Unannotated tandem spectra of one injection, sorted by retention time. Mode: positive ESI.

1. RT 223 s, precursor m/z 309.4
309.4 (100), 309.5 (41), 291.4 (24), 59.1 (23), 277.4 (22), 292.4 (15), 309.4 (14), 123.2 (13), 173.5 (12), 264.4 (8), 249.4 (7), 246.4 (7), 259.4 (6), 231.3 (6)

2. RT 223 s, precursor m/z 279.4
279.4 (100), 279.4 (84), 219.3 (40), 261.4 (25), 149.2 (20), 279.4 (18), 201.2 (11), 247.4 (9), 216.1 (7), 172.1 (6), 229.3 (6), 262.4 (5), 219.3 (4), 233.4 (4)

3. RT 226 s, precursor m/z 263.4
263.4 (100), 213.3 (44), 231.3 (35), 245.4 (28), 158.3 (24), 216.3 (21), 144.2 (11), 174.3 (9), 185.3 (7), 263.4 (7), 70.1 (7), 198.3 (6), 263.4 (3), 203.3 (3)

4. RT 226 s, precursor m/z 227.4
100.2 (100), 227.4 (38), 209.4 (20), 55.1 (11), 83.2 (6), 164.1 (3), 227.4 (2), 56.0 (2), 149.2 (1), 120.1 (1), 187.1 (1), 93.2 (1), 107.2 (1), 167.2 (1)

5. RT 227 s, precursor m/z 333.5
188.3 (100), 174.2 (95), 128.2 (40), 102.2 (30), 303.4 (29), 316.5 (26), 302.4 (19), 146.2 (19), 173.5 (14), 256.4 (14), 59.1 (14), 317.5 (13), 100.2 (12), 214.3 (10)

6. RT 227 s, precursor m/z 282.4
282.4 (100), 282.5 (12), 282.4 (11), 208.3 (8), 264.4 (5), 264.4 (5), 173.5 (3), 222.4 (3), 250.4 (3), 194.3 (2), 265.4 (2), 282.4 (2), 83.1 (2), 264.3 (2)

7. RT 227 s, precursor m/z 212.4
212.4 (100), 138.3 (62), 84.2 (16), 212.3 (4), 85.0 (4), 89.0 (4), 212.3 (3), 180.3 (2), 152.2 (2), 81.2 (2), 194.3 (2), 125.2 (1), 152.3 (1), 173.5 (1)

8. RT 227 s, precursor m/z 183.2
114.1 (100), 123.2 (31), 132.1 (16), 57.0 (16), 142.1 (16), 183.2 (14), 183.3 (14), 95.2 (12), 124.2 (12), 73.0 (10), 119.1 (10), 91.0 (8), 160.1 (8), 137.2 (8)

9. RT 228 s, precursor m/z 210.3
178.3 (100), 210.3 (81), 210.4 (74), 119.2 (61), 150.2 (58), 210.3 (36), 146.2 (36), 59.1 (34), 151.3 (31), 210.4 (27), 164.3 (27), 192.3 (24), 178.3 (24), 173.5 (18)

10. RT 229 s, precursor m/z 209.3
59.1 (100), 103.2 (46), 89.1 (35), 85.0 (25), 191.3 (19), 209.3 (17), 133.2 (8), 209.3 (8), 103.1 (7), 209.4 (5), 173.5 (5), 209.3 (5), 144.1 (4), 86.0 (4)

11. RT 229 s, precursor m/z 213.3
213.4 (100), 139.3 (55), 85.0 (47), 213.3 (26), 107.2 (25), 111.2 (22), 177.3 (17), 153.2 (17), 138.3 (14), 93.2 (14), 135.2 (13), 195.3 (13), 91.1 (11), 213.3 (11)

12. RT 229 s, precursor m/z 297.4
240.4 (100), 173.5 (42), 280.4 (24), 280.4 (21), 281.4 (12), 180.3 (10), 280.4 (10), 281.4 (10), 280.5 (10), 58.1 (10), 150.2 (10), 266.4 (10), 224.4 (10), 99.1 (10)

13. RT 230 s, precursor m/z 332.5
301.4 (100), 332.5 (70), 149.2 (29), 332.5 (19), 241.3 (12), 315.4 (11), 273.4 (10), 242.3 (8), 86.2 (6), 251.3 (6), 332.6 (6), 297.4 (5), 255.4 (5), 173.5 (5)

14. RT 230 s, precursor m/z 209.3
59.1 (100), 103.2 (49), 89.1 (36), 85.0 (27), 191.3 (19), 209.3 (15), 133.2 (10), 209.3 (9), 103.1 (5), 209.3 (5), 209.4 (4), 86.0 (4), 147.2 (4), 144.1 (3)

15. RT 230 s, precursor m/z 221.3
120.2 (100), 221.3 (30), 180.3 (20), 196.3 (9), 221.3 (8), 203.3 (8), 121.2 (5), 103.2 (3), 175.3 (2), 93.2 (2), 221.3 (2), 163.2 (2), 178.3 (2), 221.4 (1)

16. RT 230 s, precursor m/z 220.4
120.2 (100), 220.4 (69), 175.3 (68), 220.4 (60), 220.3 (17), 180.3 (17), 196.3 (12), 178.3 (9), 220.3 (7), 203.3 (6), 121.2 (5), 203.3 (5), 202.4 (4), 202.3 (4)

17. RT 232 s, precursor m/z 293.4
293.4 (100), 275.4 (28), 231.4 (23), 293.4 (11), 293.5 (10), 203.4 (7), 276.4 (6), 249.4 (6), 247.4 (5), 173.5 (5), 275.4 (5), 229.3 (5), 136.2 (4), 261.4 (4)

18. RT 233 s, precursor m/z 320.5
289.4 (100), 303.4 (63), 201.3 (55), 231.4 (41), 262.3 (31), 261.4 (30), 243.4 (24), 219.3 (22), 229.3 (20), 277.4 (19), 290.4 (18), 252.3 (15), 245.4 (14), 275.4 (14)

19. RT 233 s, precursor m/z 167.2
85.0 (100), 167.2 (24), 103.1 (20), 140.2 (16), 121.1 (12), 57.0 (9), 107.2 (7), 167.2 (6), 79.1 (6), 105.2 (6), 149.2 (6), 144.1 (6), 149.2 (5), 94.2 (5)

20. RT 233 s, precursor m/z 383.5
383.5 (100), 351.5 (67), 383.6 (31), 365.5 (19), 383.7 (14), 319.4 (14), 352.5 (11), 291.4 (10), 383.6 (10), 333.4 (10), 366.5 (9), 349.4 (7), 173.5 (7), 275.4 (7)

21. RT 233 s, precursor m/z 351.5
351.5 (100), 351.5 (52), 351.6 (45), 333.5 (26), 301.4 (19), 319.4 (18), 351.5 (13), 241.3 (10), 335.5 (9), 310.4 (8), 120.2 (8), 334.4 (7), 334.5 (7), 84.1 (6)

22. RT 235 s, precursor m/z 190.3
173.3 (100), 137.2 (90), 162.2 (79), 109.2 (46), 155.2 (37), 81.2 (36), 149.2 (32), 190.2 (31), 120.2 (30), 111.2 (24), 127.2 (20), 190.3 (13), 190.3 (10), 167.2 (6)

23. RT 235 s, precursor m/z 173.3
109.2 (100), 137.2 (95), 81.2 (83), 111.2 (34), 155.2 (22), 127.2 (21), 79.1 (14), 67.1 (11), 83.1 (10), 173.3 (9), 55.1 (7), 85.1 (7), 85.1 (7), 93.2 (6)

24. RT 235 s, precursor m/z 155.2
114.2 (100), 111.2 (60), 81.2 (42), 155.2 (41), 83.1 (27), 73.0 (23), 109.2 (21), 114.1 (21), 91.0 (17), 67.1 (15), 129.2 (15), 137.2 (15), 79.1 (13), 55.1 (13)

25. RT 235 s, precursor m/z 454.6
204.3 (100), 126.2 (74), 186.3 (45), 138.2 (37), 236.3 (34), 187.2 (29), 127.2 (22), 144.2 (21), 168.2 (19), 84.1 (12), 454.7 (9), 422.6 (9), 437.6 (8), 155.2 (7)

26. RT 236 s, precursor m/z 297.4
196.3 (100), 297.4 (73), 179.2 (53), 74.1 (50), 136.2 (49), 297.5 (45), 280.4 (26), 279.4 (26), 237.4 (24), 233.2 (19), 137.2 (17), 297.6 (15), 256.5 (13), 107.2 (10)

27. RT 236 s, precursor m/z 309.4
309.5 (100), 309.5 (40), 291.4 (24), 59.1 (17), 277.4 (16), 309.4 (16), 292.4 (13), 233.3 (11), 245.3 (9), 173.5 (9), 263.4 (8), 291.4 (8), 249.4 (8), 231.3 (7)

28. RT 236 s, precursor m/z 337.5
337.5 (100), 337.5 (78), 337.6 (30), 319.4 (21), 173.5 (14), 320.4 (12), 305.4 (9), 277.4 (9), 260.3 (9), 319.5 (8), 291.4 (7), 275.4 (7), 111.2 (7), 292.4 (7)

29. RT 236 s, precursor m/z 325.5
325.5 (100), 325.5 (70), 88.1 (35), 308.4 (29), 307.4 (25), 325.5 (23), 293.4 (15), 262.4 (13), 308.5 (11), 266.4 (10), 280.4 (10), 191.3 (9), 308.4 (9), 133.2 (8)

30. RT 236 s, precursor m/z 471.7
204.3 (100), 236.3 (71), 186.3 (44), 126.2 (36), 437.5 (32), 138.2 (29), 173.5 (28), 422.6 (19), 127.2 (19), 187.2 (18), 437.6 (17), 144.2 (16), 168.2 (15), 197.2 (15)

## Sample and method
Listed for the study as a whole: Synechococcus, environmental samples
Mass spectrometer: Orbitrap ID-X
Run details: method: Orbitrap ID-X, positive mode, MS2; extract: PPL solid-phase extraction
Title: DOM Interlab-LCMS 2021 - lab13
MassIVE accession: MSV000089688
